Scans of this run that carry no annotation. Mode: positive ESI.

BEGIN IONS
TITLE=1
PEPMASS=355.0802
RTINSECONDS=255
105.0709 4
145.0156 2
149.1410 3
151.0742 3
194.1066 3
198.9661 21
203.9665 3
232.1159 4
242.9570 3
252.0400 3
285.0337 2
290.0805 2
294.0030 3
294.1639 2
307.1482 4
311.0901 24
312.0697 2
313.0098 4
317.3445 4
335.1188 2
353.2320 3
355.0815 100
END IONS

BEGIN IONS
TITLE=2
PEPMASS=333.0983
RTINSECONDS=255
106.9837 7
107.0841 9
123.0044 15
136.9239 7
153.1230 19
157.0614 6
166.9374 9
173.0739 9
174.8996 9
180.9593 10
188.0058 11
190.9511 14
196.9894 8
202.9627 78
211.9485 9
219.1426 11
220.7565 8
220.9719 100
221.9719 8
227.1148 9
235.1276 5
241.0883 11
258.0733 10
271.0397 14
285.1234 7
286.9678 6
300.1214 9
313.1291 11
315.8845 11
316.9075 14
318.1193 11
327.0792 8
333.1006 22
END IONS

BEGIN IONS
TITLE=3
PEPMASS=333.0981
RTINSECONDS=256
102.0885 4
123.0086 12
123.0831 6
125.0980 7
133.1016 6
137.0928 7
145.1003 8
152.0675 5
192.1096 6
202.8812 8
202.9626 34
204.9583 7
209.0076 4
215.1213 3
220.9753 100
221.9823 5
223.0586 5
229.0985 6
231.1420 4
238.1251 6
240.9765 4
243.0434 6
244.0244 7
254.0984 4
255.0603 5
265.0232 3
271.1151 6
284.0902 6
287.0999 5
293.0958 3
293.1465 7
298.0758 6
331.0776 4
331.2038 16
END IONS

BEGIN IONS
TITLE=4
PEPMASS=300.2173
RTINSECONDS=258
85.0018 7
85.0159 7
99.0455 6
107.0258 8
107.0844 4
123.0795 6
123.1142 7
124.1180 9
128.0704 61
133.1078 9
135.1139 7
139.1129 7
142.0672 8
142.0846 5
143.0899 12
148.0576 5
166.9340 7
177.1669 10
180.9626 6
187.8424 7
188.0872 8
189.0861 5
192.9756 8
204.7968 12
213.1657 8
218.0949 4
218.8814 7
241.1214 6
242.0364 8
255.1967 5
268.1307 6
278.1271 17
286.0280 16
292.1278 5
298.2469 4
300.2191 100
END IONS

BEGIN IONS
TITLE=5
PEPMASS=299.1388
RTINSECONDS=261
79.0525 5
80.9483 15
98.9845 39
111.0450 13
123.1162 13
143.0726 15
182.1600 12
183.1299 15
199.0687 10
199.1635 15
200.1564 12
201.0899 16
228.0726 13
239.1122 13
251.0925 13
255.1499 9
257.2618 13
261.9861 17
274.9307 17
283.2513 8
291.0722 16
299.1422 100
END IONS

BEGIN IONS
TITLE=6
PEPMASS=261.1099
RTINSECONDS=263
82.9463 4
83.0863 10
128.9881 9
129.9796 6
145.0639 8
147.0784 7
157.9843 11
162.7941 6
196.9871 13
200.9458 8
208.0075 9
215.0234 7
219.9335 6
221.8831 6
245.9683 10
261.1103 100
END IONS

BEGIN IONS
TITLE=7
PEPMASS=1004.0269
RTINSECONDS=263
80.9469 7
148.9268 7
174.0927 6
298.8162 5
314.1959 8
323.1773 8
332.0123 10
341.1397 7
349.9982 7
382.1694 9
406.7776 7
414.8675 6
458.0625 6
467.0599 8
467.4579 5
468.9792 5
471.0739 7
495.9418 7
560.7958 9
573.6315 7
574.1675 7
652.7794 8
668.6700 7
678.9911 7
699.2006 5
711.7531 8
739.0051 8
744.2052 7
815.1524 6
826.8784 6
897.9802 6
943.9938 100
944.9306 6
944.9995 7
946.0220 11
963.0435 9
END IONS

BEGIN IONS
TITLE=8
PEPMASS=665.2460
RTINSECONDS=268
100.9490 9
130.0498 8
145.0261 8
146.0623 11
147.0584 8
172.1107 8
187.0845 19
188.0683 31
189.0759 11
189.0979 9
190.0809 20
191.0792 8
214.0939 8
233.0899 20
241.0902 10
244.0954 8
291.0681 14
292.1006 9
295.1095 7
297.0995 9
315.0985 37
315.1349 100
316.1408 8
333.1077 39
334.1132 9
376.2814 11
444.1460 11
490.3373 8
492.2338 9
511.2012 8
517.1354 8
529.2050 21
624.8199 10
629.2100 12
647.2375 8
659.2071 9
END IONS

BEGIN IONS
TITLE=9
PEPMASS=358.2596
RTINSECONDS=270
81.0670 10
84.0781 9
85.0220 7
119.0480 8
121.1027 9
137.1088 8
137.1328 41
138.0605 8
155.1415 12
180.0385 9
180.0949 12
181.0879 16
192.8834 8
199.0610 9
205.0573 11
209.0400 12
211.2039 8
214.9521 9
218.1449 9
228.0230 9
231.1161 4
253.0818 8
255.1161 7
271.0898 19
273.0830 5
295.0135 8
295.1967 9
301.3182 6
304.8958 9
315.0735 5
337.1641 5
338.1106 6
342.0958 9
358.2610 100
END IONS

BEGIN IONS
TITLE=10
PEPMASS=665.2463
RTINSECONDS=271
165.0518 15
187.0883 20
204.0891 33
205.0837 18
213.1029 19
229.0922 35
231.9824 15
233.0903 18
235.0591 20
244.1140 16
260.2016 15
287.0404 17
291.0968 27
293.9319 17
308.8625 20
314.9108 18
315.1021 79
315.1329 95
316.1015 48
333.1090 100
334.1150 29
334.9092 18
337.0300 15
351.9538 21
363.0323 16
443.1416 20
444.1482 17
461.1703 20
490.5266 24
527.2098 16
529.2057 20
565.6815 15
580.7587 20
607.3091 18
619.2538 18
650.2407 16
END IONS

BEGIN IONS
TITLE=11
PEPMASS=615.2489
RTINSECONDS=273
186.0841 13
192.0632 13
194.0824 16
212.9109 14
225.0722 14
227.9288 18
241.1064 15
291.1315 13
298.1357 13
299.1413 26
300.1402 25
303.0751 17
326.0739 14
327.0215 18
327.1205 13
329.1201 17
369.0001 14
401.1718 14
406.1617 16
422.0616 16
429.1590 16
464.2160 13
478.1922 27
479.2019 19
480.1647 19
498.2100 13
523.2417 16
526.6759 14
539.3201 14
563.5206 14
565.9799 18
581.2290 17
582.2448 100
583.2467 31
599.2499 17
613.2730 25
END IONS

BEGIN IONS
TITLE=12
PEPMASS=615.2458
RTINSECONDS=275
133.0850 13
133.1021 16
156.0638 11
181.1042 15
184.0768 29
187.0114 16
188.0995 14
189.0992 19
222.0900 12
237.1029 12
241.0967 21
269.1232 20
271.1631 13
285.1249 13
288.1012 18
297.1244 13
298.1294 24
314.1612 12
317.9410 13
345.1424 13
392.6983 17
418.1799 16
431.9192 16
432.4716 16
451.0417 14
455.2029 12
464.1626 12
488.9911 13
506.1515 12
507.1186 12
547.2511 12
582.2482 100
583.2418 13
599.2552 23
613.3459 13
615.2517 22
END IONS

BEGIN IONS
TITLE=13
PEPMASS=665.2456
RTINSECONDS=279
127.0633 13
134.0610 23
153.0205 14
169.0944 12
172.0722 12
187.1110 13
188.0714 13
190.0843 15
215.1172 22
221.1116 13
226.8739 14
233.0922 26
269.0911 16
281.0896 13
285.9633 13
291.0913 15
315.1003 46
315.1327 100
316.1030 25
316.1367 18
333.1102 45
334.1026 19
342.1172 13
362.1511 15
384.1471 13
451.1799 13
461.1561 19
467.2017 14
511.2191 15
512.2103 20
520.2528 12
529.2084 55
530.2141 35
531.2177 15
629.2123 21
662.2916 18
END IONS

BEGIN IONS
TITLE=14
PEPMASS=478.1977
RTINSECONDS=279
89.0952 5
119.0874 6
144.9328 7
152.0709 6
169.0900 8
169.9325 14
171.1114 6
175.1446 5
198.0888 8
203.1816 6
208.0484 8
223.1240 8
227.1150 5
232.0945 6
248.9413 5
260.1167 5
267.1149 7
267.9821 8
268.9995 5
283.1058 5
283.1989 5
301.1190 6
303.2407 6
310.1819 7
315.1433 7
346.1560 9
373.1765 6
378.1916 12
386.1431 6
387.1784 5
426.3007 6
432.1880 6
434.2083 6
460.1983 8
476.3214 5
478.1980 100
END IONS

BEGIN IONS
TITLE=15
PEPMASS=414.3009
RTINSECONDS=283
76.0400 13
93.0702 20
119.0857 25
125.0940 11
136.0883 13
137.0978 12
145.1024 19
149.1329 26
157.1075 9
159.1140 24
161.1330 11
193.0763 8
202.1247 9
211.1485 11
215.1755 10
224.1207 9
231.1702 10
238.1676 10
238.8786 8
247.0631 9
248.9160 10
250.1453 8
263.1545 14
289.0047 9
317.2341 10
319.2359 9
333.2198 10
335.2498 8
340.2694 15
348.0675 8
349.1447 9
370.8993 12
388.0365 11
394.2987 10
412.2749 9
414.3049 100
END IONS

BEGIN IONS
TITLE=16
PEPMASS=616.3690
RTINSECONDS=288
80.9474 46
84.0796 46
123.9915 58
137.1341 43
146.1042 42
205.9236 44
212.1128 70
217.0786 46
243.1355 42
245.0998 43
259.9691 42
265.9387 53
270.9193 48
292.9099 43
297.1280 47
299.1022 46
299.1765 48
312.9785 52
368.3052 41
371.9595 58
385.3156 100
387.9738 58
388.1602 44
413.9788 44
414.3085 51
440.3377 62
441.0076 58
455.9794 61
477.9825 43
486.2328 44
540.0056 85
561.3426 67
572.5610 49
578.2084 44
597.2822 58
599.2129 54
END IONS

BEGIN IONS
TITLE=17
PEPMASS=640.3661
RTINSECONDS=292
85.0255 7
99.0460 7
109.0325 6
121.1009 7
133.0231 8
162.1101 7
175.1183 13
220.8851 6
231.1047 6
251.1791 7
266.1888 8
271.2096 6
272.2095 8
280.0983 9
285.1314 6
304.9837 8
414.2957 8
426.1441 6
432.3145 17
450.3217 6
462.7360 7
464.3358 17
465.3338 11
473.0857 9
478.0728 6
487.2455 6
514.7430 7
518.8973 7
524.2035 8
550.3325 6
579.8850 8
617.5934 7
618.5233 12
626.3527 10
637.2214 6
640.3710 100
END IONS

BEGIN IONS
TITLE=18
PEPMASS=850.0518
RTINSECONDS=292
111.0655 11
120.0828 11
131.0533 7
132.9802 6
162.0623 8
184.9889 7
198.0907 8
212.9127 10
216.1327 7
217.0774 8
227.9248 6
243.9462 11
245.9435 9
251.1115 6
258.1049 8
285.0884 8
411.9366 11
457.8559 7
494.2918 8
499.0073 6
523.7326 7
558.3009 8
562.3188 6
586.2784 6
624.1734 7
655.9650 10
675.9720 8
702.5287 9
729.3295 8
729.3650 12
751.2228 8
807.9995 100
809.0062 11
842.1108 9
846.0799 8
850.0530 27
END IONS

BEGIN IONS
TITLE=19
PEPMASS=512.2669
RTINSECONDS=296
76.0398 100
117.0684 13
119.0849 11
123.0783 7
125.0986 8
133.1001 20
147.1174 16
149.0981 9
149.1350 17
153.1265 7
157.1030 8
158.0787 7
159.1094 11
181.0888 8
185.1291 12
190.0872 8
201.1612 10
211.1479 25
213.1629 10
215.1818 13
278.1910 7
302.1007 10
311.2772 10
321.2508 18
322.2775 8
339.2738 32
357.2867 8
402.7003 9
414.3022 30
415.2912 20
416.3166 12
420.2236 7
427.9183 8
437.2324 15
510.3075 9
512.2718 79
END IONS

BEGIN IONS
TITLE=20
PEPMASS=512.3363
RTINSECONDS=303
145.0997 4
176.8898 3
184.0726 100
185.0725 9
186.0790 3
299.2418 3
414.3052 7
512.3371 72
END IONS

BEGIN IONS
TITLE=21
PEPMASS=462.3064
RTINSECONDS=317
97.1011 4
101.0621 4
125.1355 3
133.1010 4
156.1378 3
170.1510 4
171.1913 4
177.0540 3
179.0216 3
180.9971 3
184.0749 6
184.1705 4
197.0096 4
198.1871 7
199.1074 4
214.0312 4
215.1830 6
226.2524 20
267.1725 3
268.1061 5
268.2634 53
269.2703 9
286.0933 6
286.1938 3
286.2321 7
286.2760 100
287.2811 23
341.1704 3
341.2425 4
359.8745 3
387.1078 5
406.8942 5
435.1884 3
444.3041 5
END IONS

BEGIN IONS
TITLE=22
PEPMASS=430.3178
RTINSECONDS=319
85.0245 10
95.0863 7
111.1151 7
119.0852 6
121.1004 8
126.0077 7
129.0549 7
144.1016 9
149.9431 8
157.0458 7
159.1149 14
173.9652 6
205.1936 5
206.1947 7
216.1229 7
234.8827 8
245.0800 6
250.9279 8
254.9131 6
255.2656 7
261.1027 6
288.2285 12
298.0961 6
303.2611 6
307.1549 7
311.0094 5
325.0562 6
325.2427 8
342.9778 6
351.0009 6
366.9439 6
368.9359 7
382.9233 5
414.2607 8
428.2260 7
430.3180 100
END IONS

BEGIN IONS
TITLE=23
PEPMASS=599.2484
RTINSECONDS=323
129.1010 18
133.0836 12
136.0380 9
159.1180 8
179.0745 9
184.0711 9
199.0957 18
201.1740 8
211.1506 9
229.9712 10
254.1459 9
255.0703 9
284.1101 15
285.1221 24
297.1214 18
298.1259 11
299.1357 11
311.0706 9
313.1195 15
314.1006 9
342.1673 14
349.1285 12
354.0747 10
361.1791 8
379.1928 9
438.2958 10
465.1792 8
480.4791 9
524.1977 9
537.2255 8
545.7357 9
561.1599 10
581.2391 25
582.2397 13
594.3241 14
599.2501 100
END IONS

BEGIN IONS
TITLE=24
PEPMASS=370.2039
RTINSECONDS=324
93.0693 23
132.0065 19
149.0167 12
155.1390 13
161.1038 11
165.0934 11
166.1348 11
169.1228 17
193.0841 13
197.0601 10
206.0505 13
214.1791 10
215.1809 10
221.1299 11
222.0161 14
240.1008 10
241.1101 10
256.1537 12
262.9867 10
263.1218 11
269.1688 10
273.1872 12
283.2243 12
294.0182 11
301.2135 9
304.1366 12
310.1974 11
324.2122 9
329.9192 9
333.0676 13
333.1653 10
339.2435 12
351.1995 10
355.2597 32
356.2675 11
370.2027 100
END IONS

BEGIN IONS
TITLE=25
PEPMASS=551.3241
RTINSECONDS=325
99.9834 11
115.9611 17
121.1045 14
149.0972 10
158.1053 9
178.0121 9
185.0762 10
204.1012 14
228.9053 10
247.1698 11
249.9187 9
257.2282 12
263.1975 14
278.1073 9
280.1209 9
321.2499 9
327.1553 9
330.1682 10
353.1917 9
357.2326 10
357.2802 100
358.2179 9
358.2867 36
374.8112 9
397.2693 10
419.0984 10
427.1154 10
489.0795 11
500.1195 9
508.1532 9
509.1299 14
514.0440 9
520.0012 10
526.9976 25
527.4750 10
536.9980 13
END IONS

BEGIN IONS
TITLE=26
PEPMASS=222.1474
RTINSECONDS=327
99.0417 9
107.9668 8
111.0432 8
120.0859 6
121.0214 9
121.0586 9
121.0899 12
131.0842 5
137.9239 8
149.0233 100
150.0271 15
151.0226 10
151.9436 8
153.9608 7
154.0533 8
159.9664 8
161.1035 8
162.8890 6
163.0593 8
173.9884 5
176.1431 4
177.0557 72
177.1362 6
178.0635 6
179.0477 7
180.9857 7
182.0183 9
183.0319 7
183.1327 7
188.9554 4
192.0808 5
193.0010 7
END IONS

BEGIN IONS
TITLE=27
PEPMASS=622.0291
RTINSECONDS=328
131.0841 4
160.1103 3
187.1027 3
203.9591 3
204.9694 5
211.9015 5
221.9363 3
227.9317 3
229.9263 4
235.1532 3
245.9391 3
254.9223 3
255.1993 3
263.9412 3
287.9464 5
289.9475 3
291.9391 3
301.0030 3
331.9638 3
342.2896 4
411.9794 3
413.9884 4
415.9698 4
422.2403 3
455.9790 4
475.9903 4
477.9942 11
494.2646 3
503.0298 3
523.6921 3
527.0737 3
540.0102 11
558.0084 4
560.2429 3
620.3143 4
622.0270 100
END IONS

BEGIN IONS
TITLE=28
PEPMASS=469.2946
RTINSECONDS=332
107.0859 6
149.1300 5
151.1138 5
158.0790 10
159.1192 4
161.1303 4
163.1131 5
175.1516 5
177.1300 5
189.1626 5
199.1478 10
201.1635 12
203.1747 5
215.1788 7
227.1840 5
252.1613 6
321.2581 6
339.2664 12
340.2700 5
397.2840 5
406.2419 4
408.2589 14
414.2533 6
414.3014 100
415.3049 34
426.2649 13
432.3144 43
433.2760 6
433.3128 11
444.2650 4
450.3320 6
451.2865 11
451.7904 4
452.2490 13
453.2498 6
454.2987 15
END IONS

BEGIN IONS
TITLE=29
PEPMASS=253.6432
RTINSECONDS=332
113.0628 55
128.0614 44
133.0394 45
135.1144 57
147.1252 42
149.1260 74
159.1140 100
162.1391 53
168.0214 34
168.9259 39
176.1528 55
177.1689 49
180.0811 42
189.0692 34
195.1037 66
199.1465 42
210.1064 58
212.0770 39
212.1126 39
213.1487 40
216.0789 52
217.1254 64
217.1977 45
219.8239 40
228.1298 48
229.0507 58
231.0457 48
243.1271 30
245.1416 62
252.0897 53
END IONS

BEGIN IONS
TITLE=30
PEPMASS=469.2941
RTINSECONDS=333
109.1013 5
121.1029 6
143.0897 5
149.1337 5
158.0771 9
161.1288 9
171.1143 8
172.1002 5
190.1671 5
199.1468 5
200.1627 5
201.1507 5
212.1277 7
215.1796 10
227.1747 5
254.2052 6
264.1590 18
269.1947 5
339.2763 6
340.2716 7
345.1505 5
408.2611 10
409.2578 7
410.2822 7
414.3029 100
415.3061 37
415.3839 5
419.6877 5
426.2873 5
432.3106 39
433.3123 14
450.3246 9
451.2816 6
451.7826 6
452.2662 14
454.2953 21
END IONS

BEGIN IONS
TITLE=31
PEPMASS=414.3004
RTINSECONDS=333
76.0398 22
87.0398 10
95.0864 12
115.0532 10
119.0876 16
143.0106 9
147.1224 9
157.0183 9
158.0823 19
163.1480 11
177.0969 11
178.1400 14
187.1457 13
200.1233 9
209.1361 10
225.1095 10
229.1589 9
230.1734 14
232.9154 11
239.1619 10
247.0826 9
266.1771 15
272.1124 9
279.0193 13
297.2096 10
298.9757 9
321.2566 21
335.2200 11
339.2808 15
340.2866 21
341.6569 12
373.1237 16
386.2818 11
388.8831 9
396.2921 12
414.3061 100
END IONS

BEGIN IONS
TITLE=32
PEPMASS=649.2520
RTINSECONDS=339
133.0827 13
139.0691 7
160.0714 8
197.1280 8
205.0854 7
208.0699 6
210.1164 7
212.1277 13
225.0978 6
225.1429 6
232.1764 6
238.0643 7
239.1200 7
240.0901 6
270.1388 10
285.1207 8
299.1362 100
300.1407 17
301.1259 9
303.1653 9
329.2904 6
419.2989 7
423.2127 7
427.1540 8
441.1579 6
452.2519 9
457.2804 6
467.1134 8
470.2326 6
472.3166 6
488.2688 11
506.2754 10
556.2424 6
564.1877 7
605.1985 7
649.2545 33
END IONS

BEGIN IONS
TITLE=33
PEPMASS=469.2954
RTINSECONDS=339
95.0839 11
123.1168 14
135.1239 23
185.1268 14
191.1401 24
211.1378 13
215.0592 13
226.1681 14
229.1591 28
230.2026 11
257.1795 11
261.0694 14
266.1837 15
322.2549 29
339.2704 12
340.2661 17
369.0667 12
375.1997 11
378.6616 12
388.0819 14
390.1566 12
397.2673 45
407.1790 14
414.3038 100
415.3072 30
416.2791 12
427.2807 15
430.3703 16
430.6821 15
432.3145 20
450.3244 21
451.7802 13
452.2451 31
454.2914 27
467.3467 14
469.2997 68
END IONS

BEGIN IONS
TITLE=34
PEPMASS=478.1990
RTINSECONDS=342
120.0816 18
126.0537 10
134.0665 10
137.1324 15
148.0836 13
149.0240 11
152.0711 33
162.0784 12
194.0797 28
197.1077 13
199.1141 22
224.1037 12
227.1246 20
235.0029 13
239.2368 13
240.1245 12
253.1265 10
267.1111 10
269.1256 10
271.1139 16
282.2819 15
287.1367 63
297.1233 98
298.1256 11
299.1420 56
300.1514 10
304.1414 12
314.1519 10
337.9823 10
343.1351 12
372.1711 19
402.2926 15
404.0996 12
450.1918 14
460.1933 22
478.1998 100
END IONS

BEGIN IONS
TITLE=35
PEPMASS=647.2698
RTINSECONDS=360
112.0490 5
165.0988 5
174.0785 4
189.0987 4
197.1028 6
205.0400 5
210.1047 4
211.0866 5
212.1241 6
218.0919 4
222.0547 4
225.1098 6
227.1192 8
231.1096 4
244.1131 5
255.1126 7
285.6930 4
297.0799 5
298.1518 4
299.0942 8
299.1386 100
300.1461 10
301.1175 8
306.1257 4
315.0935 6
326.1262 7
329.1481 10
330.1449 5
356.0389 5
383.1497 4
399.1658 5
445.1696 4
473.3423 6
572.7169 4
632.2473 5
647.2764 39
END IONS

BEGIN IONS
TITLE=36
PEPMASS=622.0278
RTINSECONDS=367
99.0486 2
133.0997 2
159.1134 4
160.1208 3
161.1307 4
166.0823 2
198.8364 2
212.9163 3
228.9725 2
245.9395 2
248.9211 3
255.1770 2
255.2097 36
256.2123 7
267.9433 2
269.9309 3
273.2211 12
274.2272 4
275.2281 2
285.2525 2
287.9447 2
311.9394 2
333.9433 2
393.9739 3
429.2998 5
447.3147 5
447.3553 2
448.3103 2
449.2583 17
450.2522 4
475.9978 2
477.9807 4
540.0098 6
541.0215 3
558.0221 3
622.0311 100
END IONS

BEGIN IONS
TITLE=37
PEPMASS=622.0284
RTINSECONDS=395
104.1062 3
158.0185 3
165.9469 2
167.9382 3
184.0730 4
186.9669 2
187.9476 2
204.9749 3
227.9246 2
241.9420 2
245.9317 3
247.9359 4
262.0841 2
267.9380 5
269.9320 3
288.9338 2
289.9452 3
292.9352 2
326.1410 2
331.9575 5
336.9580 2
351.9788 2
356.9500 3
415.9761 4
455.9854 3
477.9942 3
479.0056 3
505.2271 3
540.0107 11
541.0259 2
541.1735 2
557.2462 2
558.0316 4
564.3066 4
565.2957 2
622.0289 100
END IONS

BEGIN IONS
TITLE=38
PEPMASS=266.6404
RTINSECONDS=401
83.0847 8
84.9968 8
93.0688 8
104.1074 30
112.9916 21
114.9931 8
124.9997 19
131.0040 21
135.1192 8
135.9218 10
136.9302 38
138.1005 8
149.0127 7
149.0546 8
162.9466 21
178.1646 11
180.9531 7
184.0719 100
192.9545 11
194.7793 9
198.9656 13
210.9696 21
216.9752 7
219.1723 9
226.0182 9
240.1122 10
247.2558 7
254.9865 15
258.0402 18
265.1158 8
END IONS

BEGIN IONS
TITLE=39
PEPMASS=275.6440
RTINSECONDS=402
79.0516 36
81.0667 77
88.0733 61
93.0673 38
95.0845 73
123.1132 67
124.9971 100
125.1329 50
130.0753 42
148.9749 77
156.8206 20
178.0750 50
184.0794 73
193.9429 23
193.9687 38
199.0966 42
202.9972 55
211.9835 47
213.0399 32
216.9796 52
228.9662 56
237.9923 82
238.9891 33
239.1098 24
240.0057 39
241.0650 36
243.7376 39
256.0063 47
266.1313 91
273.0051 45
274.0135 45
END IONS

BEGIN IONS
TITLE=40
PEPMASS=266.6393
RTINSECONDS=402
83.0827 22
86.0947 8
104.0906 19
104.1090 17
118.9213 40
123.1113 15
124.9988 55
129.9854 11
131.0048 29
136.9269 27
149.0075 15
162.9450 21
163.1427 17
164.7967 24
166.9809 19
167.0429 35
168.0225 17
180.9616 22
181.0228 13
184.0729 100
187.0462 21
192.9500 24
207.0990 22
222.0272 19
239.0488 19
240.0874 25
241.0966 13
245.0950 20
258.0397 14
258.1330 21
END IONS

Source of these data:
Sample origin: Homo sapiens
Mass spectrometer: maXis 4G
Preparation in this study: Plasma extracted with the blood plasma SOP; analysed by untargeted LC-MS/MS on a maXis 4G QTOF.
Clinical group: liver cirrhosis
Material: blood plasma
Study: Nobel twin study blood plasma
Keywords: blood, serum, twins, NAFLD, Cirrhosis
MassIVE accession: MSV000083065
